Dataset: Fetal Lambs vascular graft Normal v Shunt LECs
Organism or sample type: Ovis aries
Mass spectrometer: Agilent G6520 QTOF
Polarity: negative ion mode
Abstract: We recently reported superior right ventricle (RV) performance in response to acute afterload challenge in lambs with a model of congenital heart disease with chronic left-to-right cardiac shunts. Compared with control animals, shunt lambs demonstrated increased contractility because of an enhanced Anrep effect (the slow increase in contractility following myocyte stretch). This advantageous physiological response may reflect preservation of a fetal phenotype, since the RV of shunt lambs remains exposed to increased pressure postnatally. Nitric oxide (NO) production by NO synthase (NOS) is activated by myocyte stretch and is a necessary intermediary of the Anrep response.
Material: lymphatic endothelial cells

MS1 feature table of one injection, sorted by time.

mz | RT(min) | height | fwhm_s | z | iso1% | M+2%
256.896 | 27.35 | 8.9e2 | 18 | - | - | -
225.016 | 27.37 | 1.1e3 | 12 | - | - | -
430.836 | 27.37 | 9.9e2 | 46 | - | - | -
210.926 | 27.37 | 8.2e2 | 14 | - | - | -
254.901 | 27.38 | 1.5e3 | 26 | - | - | -
1031.009 | 27.38 | 8.9e2 | 13 | - | - | -
323.009 | 27.38 | 8.3e2 | 12 | - | - | -
356.994 | 27.40 | 1.0e3 | 45 | - | - | -
241.971 | 27.40 | 8.3e2 | 27 | - | - | -
222.026 | 27.45 | 1.2e3 | 17 | - | - | -
177.037 | 27.45 | 1.1e3 | 6 | - | - | -
267.146 | 27.45 | 8.8e2 | 8 | - | - | -
192.882 | 27.47 | 1.4e3 | 25 | - | - | -
338.895 | 27.47 | 1.2e3 | 24 | - | - | -
196.985 | 27.47 | 8.5e2 | 14 | - | - | -
209.005 | 27.48 | 8.7e2 | 37 | - | - | -
339.200 | 27.48 | 8.6e2 | 8 | - | - | -
195.028 | 27.50 | 9.0e2 | 30 | - | - | -
1031.014 | 27.50 | 8.8e2 | 79 | - | - | -
265.037 | 27.50 | 8.2e2 | 22 | - | - | -
192.886 | 27.52 | 1.3e3 | 16 | - | - | -
294.888 | 27.52 | 1.2e3 | 40 | - | - | -
264.030 | 27.52 | 8.3e2 | 8 | - | - | -
302.986 | 27.55 | 1.3e3 | 12 | - | - | -
218.922 | 27.55 | 1.2e3 | 14 | - | - | -
691.975 | 27.55 | 9.7e2 | 18 | - | - | -
434.879 | 27.57 | 9.9e2 | 17 | - | - | -
552.817 | 27.57 | 9.4e2 | 65 | - | - | -
288.911 | 27.57 | 9.1e2 | 40 | - | - | -
882.996 | 27.57 | 8.2e2 | 63 | - | - | -
288.906 | 27.58 | 1.0e3 | 13 | - | - | -
356.990 | 27.60 | 1.1e3 | 15 | - | - | -
272.881 | 27.60 | 1.0e3 | 45 | - | - | -
210.928 | 27.60 | 9.9e2 | 13 | - | - | -
402.980 | 27.62 | 1.0e3 | 15 | - | - | -
225.012 | 27.62 | 9.9e2 | 7 | - | - | -
285.047 | 27.62 | 8.8e2 | 7 | - | - | -
297.244 | 27.62 | 8.2e2 | 7 | - | - | -
254.899 | 27.63 | 1.2e3 | 8 | - | - | -
208.932 | 27.65 | 1.3e3 | 8 | - | - | -
